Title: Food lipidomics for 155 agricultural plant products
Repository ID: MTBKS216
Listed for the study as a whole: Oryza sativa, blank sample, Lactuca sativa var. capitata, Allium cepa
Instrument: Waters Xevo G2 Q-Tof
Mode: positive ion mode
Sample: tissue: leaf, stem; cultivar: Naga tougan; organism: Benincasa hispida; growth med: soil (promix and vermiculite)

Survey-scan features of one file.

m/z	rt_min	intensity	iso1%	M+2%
241.2098	1.42	4.3e2	-	-
213.1853	1.42	4.2e2	-	-
275.1942	1.42	3.6e2	-	-
619.4330	1.42	3.3e2	-	-
601.4250	1.43	8.1e2	-	-
170.1294	1.44	7.2e2	-	-
277.2173	1.44	1.2e3	-	-
293.1943	1.44	3.3e2	-	-
872.5397	1.45	5.5e2	-	-
171.1441	1.45	6.1e2	-	-
295.2216	1.45	4.4e2	-	-
275.1981	1.45	4.0e2	-	-
258.1243	1.46	3.3e2	-	-
169.1362	1.47	4.8e2	-	-
144.9822	1.47	3.5e2	-	-
197.0036	1.47	3.2e2	-	-
277.2151	1.48	1.3e3	-	-
190.9578	1.48	9.5e2	-	-
182.9855	1.48	4.3e2	-	-
129.1064	1.48	3.8e2	-	-
465.2580	1.48	3.2e2	-	-
279.2316	1.49	1.0e3	-	-
311.2561	1.50	9.6e2	-	-
163.1495	1.50	6.0e2	-	-
295.2350	1.50	4.8e2	-	-
758.4787	1.50	3.6e2	-	-
171.1490	1.52	6.5e2	-	-
1035.6443	1.52	6.3e2	-	-
263.2353	1.52	4.8e2	-	-
318.3010	1.54	1.4e3	-	-
1047.6771	1.54	1.3e3	-	-
409.2756	1.54	1.1e3	-	-
575.3874	1.54	8.8e2	-	-
603.3924	1.54	6.7e2	-	-
606.3806	1.54	6.6e2	-	-
648.4338	1.54	6.5e2	-	-
569.2353	1.54	4.1e2	-	-
410.2729	1.54	3.5e2	-	-
539.3210	1.54	3.5e2	-	-
229.1401	1.56	1.1e3	-	-
592.3715	1.56	8.7e2	33	-
576.3867	1.56	7.8e2	-	-
588.3718	1.56	7.1e2	-	-
560.3853	1.59	1.4e3	-	-
1037.5960	1.59	7.3e2	97	-
1036.8197	1.59	4.9e2	-	-
114.0916	1.59	4.7e2	-	-
1037.0776	1.62	1.0e3	67	-
149.9299	1.62	6.2e2	-	-
1037.3216	1.62	1.1e3	70	-
170.1317	1.62	7.1e2	-	-
1382.4423	1.62	3.2e2	-	-
1037.5549	1.62	8.8e2	-	-
181.0844	1.62	3.2e2	-	-
301.2145	1.63	6.0e2	-	-
129.1033	1.64	3.4e2	-	-
199.1667	1.64	5.9e2	-	-
170.1232	1.64	5.0e2	-	-
207.1634	1.64	3.5e2	-	-
284.3329	1.65	7.5e2	-	-
213.1882	1.65	4.4e2	-	-
522.3587	1.65	3.9e2	-	-
599.4137	1.65	3.4e2	-	-
313.2734	1.65	4.9e2	-	-
342.2965	1.66	1.5e3	-	-
583.4182	1.66	4.0e2	44	-
617.4213	1.66	3.3e2	-	-
227.2014	1.66	3.3e2	-	-
602.4377	1.66	8.2e2	-	-
515.3257	1.66	4.0e2	-	-
329.1512	1.66	7.5e2	-	-
284.3284	1.66	5.6e2	-	-
537.3057	1.67	1.0e3	-	-
142.1229	1.67	3.4e2	-	-
188.9605	1.67	9.8e2	-	-
403.2334	1.68	1.2e3	26	-
149.0187	1.68	6.3e2	-	-
291.2340	1.68	3.5e2	-	-
328.2851	1.68	1.0e3	-	-
343.3024	1.69	5.6e2	-	-
599.4035	1.69	3.6e2	-	-
190.9569	1.69	7.8e2	-	-
329.2702	1.69	4.3e2	-	-
616.4106	1.69	4.2e2	-	-
518.3214	1.69	3.6e2	-	-
600.4185	1.70	7.1e2	-	-
181.0496	1.70	4.5e2	-	-
118.0863	1.70	3.9e2	-	-
619.4410	1.70	8.0e2	-	-
228.2290	1.71	3.9e2	-	-
410.2784	1.71	3.3e2	-	-
170.1289	1.71	7.7e2	-	-
318.2999	1.71	4.3e2	-	-
279.1565	1.71	3.3e2	-	-
169.1349	1.72	5.5e2	-	-
303.3064	1.72	4.4e2	-	-
213.1792	1.72	4.8e2	-	-
149.0219	1.73	3.6e2	-	-
302.3068	1.73	1.7e3	-	-
619.4258	1.73	8.3e2	-	-
190.9604	1.73	6.1e2	-	-
522.3545	1.73	4.2e2	-	-
478.3021	1.73	3.9e2	-	-
277.2142	1.73	4.5e2	-	-
410.2709	1.73	4.2e2	-	-
409.2743	1.74	1.6e3	-	-
188.9585	1.74	8.7e2	-	-
644.4860	1.74	4.7e2	-	-
255.2313	1.74	4.4e2	-	-
478.2768	1.74	3.3e2	-	-
181.1241	1.74	3.2e2	-	-
155.9771	1.74	5.3e2	-	-
129.1039	1.74	5.3e2	-	-
688.4992	1.74	3.6e2	-	-
228.2323	1.75	4.9e2	-	-
188.9623	1.75	4.2e2	-	-
1034.2968	1.75	3.3e2	-	-
538.3523	1.75	5.1e2	-	-
583.4130	1.75	5.0e2	-	-
478.2882	1.76	8.2e2	-	-
301.2140	1.76	4.7e2	-	-
196.9970	1.76	3.9e2	-	-
1034.0785	1.76	1.2e3	-	-
1032.8245	1.76	1.1e3	-	-
600.4679	1.76	5.7e2	-	-
1377.1194	1.76	3.3e2	165	-
1033.8256	1.76	1.6e3	-	-
326.3771	1.76	5.4e2	-	-
615.4149	1.77	5.1e2	-	-
600.4106	1.77	4.1e2	-	-
603.4240	1.77	3.5e2	-	-
170.1308	1.77	6.7e2	-	-
149.0246	1.78	5.6e2	-	-
226.1591	1.78	5.0e2	-	-
838.5275	1.78	3.4e2	-	-
603.4464	1.78	4.4e2	-	-
227.1610	1.78	4.2e2	-	-
329.2084	1.78	4.0e2	-	-
128.1092	1.78	3.7e2	-	-
557.4497	1.78	3.6e2	-	-
840.5578	1.79	6.8e2	-	-
616.4085	1.79	6.5e2	-	-
301.2191	1.79	5.3e2	-	-
114.0940	1.79	4.5e2	-	-
600.4500	1.79	4.2e2	-	-
275.2077	1.79	4.2e2	-	-
167.1047	1.79	3.4e2	-	-
340.3935	1.79	5.0e2	-	-
111.0887	1.79	4.9e2	-	-
856.5333	1.80	6.8e2	60	-
615.4021	1.80	5.7e2	-	-
171.1345	1.80	3.7e2	-	-
848.4939	1.80	3.2e2	-	-
188.9582	1.80	7.5e2	-	-
804.5092	1.80	5.5e2	-	-
367.2626	1.80	4.5e2	-	-
263.2335	1.80	4.0e2	-	-
841.5636	1.80	4.0e2	-	-
784.4774	1.80	3.6e2	-	-
174.1281	1.81	6.8e2	-	-
512.4152	1.81	6.6e2	-	-
634.4114	1.81	5.9e2	-	-
499.3221	1.81	1.2e3	-	-
1088.8964	1.81	4.4e2	-	-
672.4207	1.81	3.5e2	-	-
305.2436	1.81	3.2e2	-	-
499.3326	1.82	7.3e2	-	-
517.3408	1.82	4.0e2	-	-
539.3198	1.82	1.8e3	44	-
275.1618	1.82	6.8e2	-	-
1088.5556	1.82	4.6e2	-	-
188.9525	1.82	4.0e2	-	-
548.3783	1.83	1.2e3	-	-
620.4040	1.83	7.4e2	-	-
263.2367	1.83	4.7e2	-	-
617.4300	1.83	3.4e2	-	-
547.3626	1.84	1.3e3	-	-
468.3925	1.84	1.0e3	-	-
620.4306	1.84	5.7e2	-	-
873.5308	1.84	4.5e2	-	-
229.2294	1.84	4.4e2	-	-
575.3572	1.84	3.7e2	-	-
604.4205	1.84	3.5e2	-	-
743.4824	1.85	6.8e2	36	-
872.5418	1.85	6.7e2	-	-
114.0952	1.85	4.4e2	-	-
747.4276	1.85	1.3e3	27	-
632.3964	1.85	4.9e2	-	-
533.3659	1.85	4.4e2	-	-
840.5314	1.85	3.6e2	-	-
585.4328	1.86	8.0e2	47	-
561.3579	1.86	3.7e2	-	-
301.2066	1.86	3.6e2	-	-
633.4091	1.86	3.5e2	-	-
597.4012	1.86	3.4e2	-	-
199.1690	1.86	7.8e2	-	-
617.4206	1.86	7.7e2	-	-
574.3538	1.86	6.7e2	-	-
603.4042	1.86	4.3e2	-	-
170.1302	1.87	7.5e2	-	-
255.2308	1.87	3.6e2	-	-
391.2836	1.87	3.4e2	-	-
584.4161	1.87	4.2e2	-	-
754.4648	1.87	4.1e2	-	-
488.2963	1.88	6.2e2	-	-
672.4284	1.88	3.6e2	-	-
171.1277	1.88	3.3e2	-	-
190.9582	1.89	9.7e2	-	-
782.5086	1.89	4.8e2	-	-
1026.3281	1.89	4.1e2	136	-
616.4154	1.90	1.0e3	-	-
1026.5759	1.90	5.4e2	63	-
561.3771	1.90	5.0e2	-	-
344.3142	1.90	1.3e3	-	-
763.4215	1.90	8.8e2	-	-
633.4226	1.90	5.6e2	-	-
543.3605	1.90	5.2e2	-	-
545.3495	1.90	5.0e2	-	-
149.0268	1.90	4.6e2	-	-
615.2400	1.91	3.9e2	-	-
615.4058	1.91	9.6e2	-	-
169.1331	1.91	7.0e2	-	-
743.4588	1.91	3.4e2	-	-
755.4678	1.92	4.9e2	-	-
603.4288	1.92	4.5e2	-	-
854.5254	1.92	3.9e2	-	-
758.4700	1.92	1.7e3	-	-
754.4878	1.92	4.6e2	-	-
691.4635	1.93	4.3e2	-	-
745.4293	1.93	1.2e3	-	-
188.9577	1.93	8.0e2	-	-
523.3546	1.93	4.6e2	-	-
583.3921	1.93	3.5e2	-	-
1002.5996	1.93	1.0e3	-	-
330.2954	1.93	7.7e2	-	-
345.3181	1.93	6.8e2	-	-
933.5431	1.93	4.7e2	-	-
227.2017	1.93	4.6e2	-	-
634.4280	1.93	3.8e2	-	-
986.6212	1.93	3.3e2	-	-
375.2613	1.93	3.2e2	-	-
774.4994	1.94	6.8e2	-	-
335.2524	1.94	6.7e2	-	-
603.4443	1.94	5.6e2	-	-
129.1025	1.94	5.0e2	-	-
498.3488	1.94	3.6e2	-	-
1018.6039	1.95	1.3e3	50	-
617.4204	1.95	7.4e2	-	-
170.1273	1.95	6.8e2	-	-
169.1279	1.95	5.7e2	-	-
313.2636	1.95	4.1e2	-	-
522.3553	1.95	1.7e3	-	-
241.2150	1.95	5.7e2	-	-
169.1374	1.95	3.9e2	-	-
1000.5854	1.95	3.9e2	-	-
856.5155	1.95	3.5e2	-	-
455.2923	1.96	6.2e2	-	-
319.2848	1.97	7.5e2	-	-
139.1161	1.97	3.3e2	-	-
584.4152	1.97	3.2e2	-	-
599.4164	1.97	5.1e2	-	-
620.4285	1.97	3.7e2	-	-
183.1474	1.97	3.5e2	-	-
602.4246	1.98	1.7e3	-	-
585.4208	1.98	1.0e3	-	-
1058.8304	1.98	6.3e2	-	-
615.4100	1.98	5.2e2	-	-
151.0954	1.98	3.6e2	-	-
335.2630	1.98	9.3e2	-	-
1059.0690	1.99	3.4e2	-	-
275.1668	1.99	3.3e2	-	-
1376.7653	2.00	1.4e3	241	-
1378.7975	2.00	9.8e2	-	-
392.2682	2.00	4.9e2	-	-
1082.8771	2.01	1.2e3	257	-
243.2107	2.01	1.2e3	-	-
336.2612	2.01	5.2e2	-	-
1037.0871	2.01	4.2e2	98	-
620.4369	2.01	4.1e2	-	-
376.2663	2.02	1.6e3	-	-
275.2602	2.02	8.9e2	-	-
1037.3297	2.02	8.5e2	-	-
742.4665	2.02	4.2e2	-	-
275.2633	2.02	7.6e2	-	-
275.1585	2.02	6.2e2	-	-
1089.2098	2.02	6.0e2	-	-
1089.8801	2.02	5.2e2	-	-
567.4027	2.02	4.7e2	-	-
1037.8231	2.02	4.4e2	-	-
384.3148	2.03	1.1e3	-	-
149.9311	2.03	9.7e2	-	-
1378.7525	2.03	7.7e2	-	-
1363.4473	2.03	6.0e2	-	-
1364.0913	2.03	5.1e2	-	-
1088.5675	2.03	4.7e2	-	-
1083.8798	2.03	1.4e3	98	-
603.4381	2.03	6.1e2	-	-
1088.2164	2.03	5.0e2	216	-
376.2738	2.04	7.6e2	-	-
1084.5648	2.04	5.1e2	-	-
522.3575	2.04	1.4e3	23	-
1022.3336	2.04	8.4e2	-	-
1047.8318	2.04	4.9e2	-	-
786.4954	2.04	3.5e2	-	-
1023.3332	2.05	1.5e3	14	-
346.3327	2.05	1.5e3	-	-
170.1275	2.05	8.0e2	-	-
583.4192	2.05	6.7e2	59	-
1363.1062	2.05	5.8e2	-	-
692.4214	2.05	5.1e2	-	-
702.4658	2.05	3.3e2	-	-
1026.5789	2.06	3.6e2	-	-
691.4024	2.06	1.4e3	-	-
687.4528	2.06	8.3e2	-	-
688.5010	2.06	3.5e2	-	-
600.4151	2.07	1.3e3	-	-
1083.8764	2.07	4.8e2	-	-
301.2198	2.07	3.5e2	-	-
300.2913	2.07	3.3e2	-	-
602.4331	2.07	1.5e3	-	-
585.4309	2.07	1.3e3	-	-
584.4162	2.07	7.6e2	-	-
522.3543	2.08	5.4e2	-	-
129.1025	2.08	5.1e2	-	-
583.4142	2.08	8.8e2	-	-
646.4551	2.08	3.2e2	-	-
687.4412	2.09	5.7e2	-	-
227.1979	2.09	4.2e2	-	-
888.5250	2.09	9.4e2	-	-
798.4906	2.09	6.0e2	-	-
1023.3155	2.09	5.4e2	-	-
111.0907	2.09	4.3e2	-	-
611.2135	2.10	9.8e2	-	-
1054.0655	2.10	8.0e2	-	-
336.3157	2.10	6.8e2	-	-
799.4996	2.10	5.2e2	-	-
242.2473	2.10	5.0e2	-	-
630.4311	2.10	4.8e2	-	-
1054.0835	2.10	1.1e3	-	-
259.2086	2.10	9.5e2	-	-
671.2688	2.10	6.8e2	-	-
1405.7937	2.10	5.5e2	-	-
760.4726	2.10	3.4e2	-	-
700.4705	2.11	3.9e2	-	-
1055.8392	2.11	3.6e2	-	-
285.2220	2.13	1.7e3	24	-
1034.0867	2.13	1.3e3	-	-
742.4757	2.13	5.7e2	-	-
1108.9743	2.13	5.6e2	-	-
1377.1165	2.14	4.0e2	-	-
1033.5695	2.16	1.6e3	46	-
787.5041	2.16	1.1e3	-	-
1032.8377	2.16	1.0e3	-	-
1032.5832	2.16	1.0e3	-	-
843.5028	2.16	9.0e2	-	-
772.5303	2.16	6.3e2	-	-
375.2675	2.16	4.9e2	-	-
213.1819	2.16	3.9e2	-	-
788.5164	2.18	1.5e3	-	-
625.4442	2.18	1.2e3	-	-
607.4390	2.18	9.2e2	-	-
862.5042	2.18	8.7e2	-	-
527.3730	2.18	7.5e2	-	-
759.4347	2.18	6.7e2	-	-
820.5233	2.18	5.4e2	-	-
825.5602	2.18	5.0e2	-	-
207.1659	2.18	5.0e2	-	-
802.5238	2.18	4.3e2	-	-
628.2485	2.18	4.0e2	-	-
754.4845	2.18	3.4e2	-	-
1077.5407	2.19	1.0e3	241	-
184.0723	2.19	7.6e2	-	-
624.4370	2.19	7.4e2	-	-
775.4302	2.19	7.2e2	-	-
742.5047	2.19	5.8e2	-	-
1194.6249	2.19	3.7e2	-	-
565.4019	2.19	3.7e2	-	-
812.5001	2.19	3.5e2	-	-
827.5001	2.19	8.8e2	29	-
862.4683	2.20	6.9e2	-	-
713.4797	2.20	4.1e2	-	-
846.5483	2.20	3.7e2	-	-
821.5332	2.20	3.6e2	-	-
139.0441	2.20	3.2e2	-	-
712.4675	2.21	5.0e2	-	-
118.0893	2.21	4.6e2	-	-
393.2769	2.21	4.5e2	-	-
843.4756	2.21	4.2e2	-	-
581.3930	2.21	4.1e2	-	-
589.3629	2.22	5.3e2	-	-
111.0936	2.22	4.6e2	-	-
170.1273	2.24	6.4e2	-	-
660.4731	2.24	5.3e2	67	-
802.5415	2.24	4.2e2	-	-
617.4472	2.24	3.3e2	-	-
263.2410	2.26	9.6e2	-	-
758.5034	2.26	5.3e2	-	-
704.4843	2.26	4.0e2	-	-
646.4469	2.27	7.9e2	-	-
1158.3285	2.27	5.0e2	-	-
